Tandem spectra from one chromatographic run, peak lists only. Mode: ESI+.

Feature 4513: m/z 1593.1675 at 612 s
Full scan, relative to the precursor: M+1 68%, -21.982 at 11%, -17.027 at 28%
M/Z: 125.0000 184.0734 185.0771 758.5738 834.6024 835.6007
Abund: 4 100 6 2 2 2

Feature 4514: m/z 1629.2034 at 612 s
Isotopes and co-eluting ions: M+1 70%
M/Z: 125.0000 184.0733 185.0769 794.6064
Abund: 5 100 6 2

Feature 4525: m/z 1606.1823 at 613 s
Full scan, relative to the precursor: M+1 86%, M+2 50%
M/Z: 125.0001 184.0736 772.5844 834.6002
Abund: 4 100 4 4

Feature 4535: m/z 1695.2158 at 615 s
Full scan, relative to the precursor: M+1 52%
M/Z: 124.9999 184.0733 185.0769 198.0888 834.5999 835.6042 861.6224
Abund: 6 100 4 2 2 2 2

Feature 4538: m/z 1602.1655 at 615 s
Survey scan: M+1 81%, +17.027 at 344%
M/Z: 125.0001 184.0736 185.0771 768.5916 834.6039
Abund: 5 100 2 2 3

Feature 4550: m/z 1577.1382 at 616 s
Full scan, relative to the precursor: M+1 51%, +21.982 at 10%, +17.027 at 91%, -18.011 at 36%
M/Z: 125.0001 184.0736 185.0771 834.6027 835.6033
Abund: 5 100 6 3 4

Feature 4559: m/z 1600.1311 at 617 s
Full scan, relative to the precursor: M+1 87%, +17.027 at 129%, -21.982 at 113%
M/Z: 125.0001 184.0733 673.5167 674.5190 834.5994
Abund: 4 100 2 3 7

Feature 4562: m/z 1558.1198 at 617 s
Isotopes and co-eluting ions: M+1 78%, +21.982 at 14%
M/Z: 125.0001 184.0734 834.6035
Abund: 5 100 6

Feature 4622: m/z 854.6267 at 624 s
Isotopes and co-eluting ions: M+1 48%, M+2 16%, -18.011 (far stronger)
M/Z: 86.0970 125.0002 184.0734
Abund: 7 3 100

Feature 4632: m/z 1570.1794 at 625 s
M/Z: 124.9999 184.0733 760.5838 810.6000
Abund: 4 100 3 3

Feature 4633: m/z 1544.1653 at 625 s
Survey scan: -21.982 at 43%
M/Z: 125.0001 184.0733 734.5698 810.6006
Abund: 4 100 5 5

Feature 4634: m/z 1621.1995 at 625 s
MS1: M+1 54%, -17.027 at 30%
M/Z: 125.0000 184.0733 185.0769 810.6011 811.6044
Abund: 5 100 5 5 4

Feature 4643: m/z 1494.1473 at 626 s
M/Z: 125.0000 184.0733 734.5691 760.5865
Abund: 4 100 5 5

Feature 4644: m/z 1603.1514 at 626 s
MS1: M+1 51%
M/Z: 125.0000 184.0733 185.0768 810.5998 811.6031
Abund: 5 100 6 4 4

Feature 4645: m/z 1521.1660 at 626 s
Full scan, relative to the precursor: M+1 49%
M/Z: 124.9999 184.0733 185.0768 760.5848 761.5880
Abund: 4 100 6 5 5

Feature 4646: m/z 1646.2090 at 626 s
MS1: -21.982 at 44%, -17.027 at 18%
M/Z: 125.0000 184.0733 810.6002 836.6163
Abund: 4 100 4 4

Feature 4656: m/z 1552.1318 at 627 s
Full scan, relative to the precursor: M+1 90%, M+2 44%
M/Z: 125.0001 184.0734 760.5850
Abund: 4 100 9

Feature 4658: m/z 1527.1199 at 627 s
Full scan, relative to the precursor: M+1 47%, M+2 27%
M/Z: 125.0000 184.0733 185.0768 734.5690 735.5728
Abund: 4 100 6 4 4

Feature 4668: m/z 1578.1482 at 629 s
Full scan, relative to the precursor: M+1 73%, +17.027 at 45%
M/Z: 125.0000 184.0733 786.6029 810.5983
Abund: 4 100 3 3

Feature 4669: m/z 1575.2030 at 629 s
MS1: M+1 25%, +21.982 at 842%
M/Z: 124.9999 184.0732 185.0767 186.0776
Abund: 6 100 23 15

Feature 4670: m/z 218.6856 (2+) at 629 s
M/Z: 51.8061 53.4808 54.7801 60.6423 61.1631 126.4711 145.5559 224.9725
Abund: 87 89 83 100 90 91 95 92

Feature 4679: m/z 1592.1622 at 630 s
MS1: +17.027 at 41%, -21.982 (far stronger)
M/Z: 125.0000 146.9818 184.0733 198.0891 341.3048 577.5193 599.5011 627.5335 649.5165 723.4924 773.5096 782.5668 810.6000 832.5825
Abund: 4 27 100 5 2 8 19 3 36 20 22 26 4 22

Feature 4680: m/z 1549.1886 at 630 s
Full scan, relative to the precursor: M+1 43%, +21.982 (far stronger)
M/Z: 125.0000 184.0733 185.0768 186.0778
Abund: 5 100 17 6

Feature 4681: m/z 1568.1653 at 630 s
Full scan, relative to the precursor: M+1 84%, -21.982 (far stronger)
M/Z: 124.9999 184.0733 758.5663 810.6039
Abund: 4 100 3 4

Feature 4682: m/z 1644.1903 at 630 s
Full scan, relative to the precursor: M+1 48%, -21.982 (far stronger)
M/Z: 125.0000 146.9817 184.0733 198.0885 649.5164 650.5201 651.5215 773.5095 774.5139 775.5170 810.6005 832.5814 833.5856 834.5967
Abund: 5 5 100 3 7 9 3 4 5 2 4 4 5 6

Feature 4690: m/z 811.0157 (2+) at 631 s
M/Z: 125.0000 184.0733
Abund: 5 100

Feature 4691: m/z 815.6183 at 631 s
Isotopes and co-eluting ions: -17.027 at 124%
M/Z: 57.0706 60.0813 60.9899 86.0969 87.1002 120.9663 125.0001 164.0084 184.0733 185.0769 186.0778 187.0813 188.0825 630.5534 674.5186
Abund: 2 2 3 13 4 3 6 3 100 41 43 10 2 7 7

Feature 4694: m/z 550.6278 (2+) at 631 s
M/Z: 215.0183 298.3473 383.1413 439.2043 495.2656 550.6285
Abund: 1 1 1 2 2 100

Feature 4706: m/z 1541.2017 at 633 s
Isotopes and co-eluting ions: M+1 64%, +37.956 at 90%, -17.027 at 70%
M/Z: 125.0000 184.0733 810.6005
Abund: 4 100 4

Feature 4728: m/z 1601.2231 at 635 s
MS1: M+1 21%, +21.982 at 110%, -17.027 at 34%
M/Z: 125.0000 184.0733 185.0768 186.0777 198.0890 787.6028 788.6072
Abund: 5 100 17 6 2 2 2

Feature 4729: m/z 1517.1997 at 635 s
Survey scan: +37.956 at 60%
M/Z: 125.0001 184.0733 786.6006
Abund: 5 100 4

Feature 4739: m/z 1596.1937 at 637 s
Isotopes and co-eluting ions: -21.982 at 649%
M/Z: 124.9999 184.0734 786.5995 810.5984
Abund: 4 100 4 5

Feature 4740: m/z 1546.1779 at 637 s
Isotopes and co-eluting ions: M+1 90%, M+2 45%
M/Z: 125.0001 184.0734 760.5845 786.6019
Abund: 4 100 5 4

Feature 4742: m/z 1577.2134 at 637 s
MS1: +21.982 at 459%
M/Z: 125.0000 184.0733 185.0768 186.0778 788.6066 789.6094
Abund: 6 100 24 14 3 3

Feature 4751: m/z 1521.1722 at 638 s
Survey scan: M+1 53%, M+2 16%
M/Z: 125.0000 184.0733 185.0768 734.5689 735.5716 786.6012 787.6051
Abund: 4 100 6 2 2 2 2

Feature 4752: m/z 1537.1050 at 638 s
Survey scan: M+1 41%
M/Z: 109.1016 117.0699 119.0858 121.1012 123.1168 131.0856 133.1017 147.1166 184.0731 203.1796 267.2689 269.2257 330.2803 341.3048 342.3083 395.3172 627.5346 628.5383
Abund: 6 3 7 3 3 2 5 2 2 8 2 3 3 56 17 3 100 82

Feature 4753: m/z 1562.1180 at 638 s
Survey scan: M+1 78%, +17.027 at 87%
M/Z: 109.1015 117.0700 119.0857 121.1013 123.1171 131.0856 133.1011 135.1171 145.1013 184.0733 203.1795 269.2269 330.2788 341.3048 367.3205 627.5347 628.5378 651.5334 652.5377 653.5498
Abund: 5 3 7 4 3 4 4 2 2 18 7 3 4 32 19 79 6 5 7 100

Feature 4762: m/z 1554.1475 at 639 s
M/Z: 124.9999 184.0733 786.6011
Abund: 4 100 9

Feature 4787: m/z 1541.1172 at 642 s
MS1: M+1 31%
M/Z: 107.0859 109.1013 110.1044 111.1168 117.0701 119.0857 120.0890 121.1015 123.1168 131.0857 133.1013 134.1046 147.1169 161.1322 184.0737 203.1799 204.1832 268.2716 269.2254 270.2301 311.3140 330.2789 331.2819 332.2864 341.3050 342.3083 343.3113 344.3135 345.3147 604.5392 627.5349 628.5378 629.5411 630.5443 631.5487 632.5464
Abund: 4 7 2 3 4 10 3 4 4 4 6 3 3 2 8 8 7 3 3 3 3 3 5 3 41 47 27 9 2 2 27 76 100 78 32 6

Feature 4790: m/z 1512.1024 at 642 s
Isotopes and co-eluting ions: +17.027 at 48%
M/Z: 105.0701 107.0859 109.1014 111.1166 119.0854 121.1014 123.1170 135.1169 149.1321 203.1793 265.2520 308.2936 330.2787 339.2898 341.3047 577.5199 603.5344 627.5347 653.5495
Abund: 3 2 6 2 3 4 3 4 2 3 5 2 3 3 28 3 100 78 4

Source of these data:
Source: Mus musculus
Mass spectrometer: Thermo Q Exactive HF-X Orbitrap
Material: liver
Extract: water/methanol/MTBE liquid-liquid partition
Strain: C57BL/6J
Method: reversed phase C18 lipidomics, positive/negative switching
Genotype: p53 K316P mutant
Sample: experimental factor(s): p53 K316P m/m
Title: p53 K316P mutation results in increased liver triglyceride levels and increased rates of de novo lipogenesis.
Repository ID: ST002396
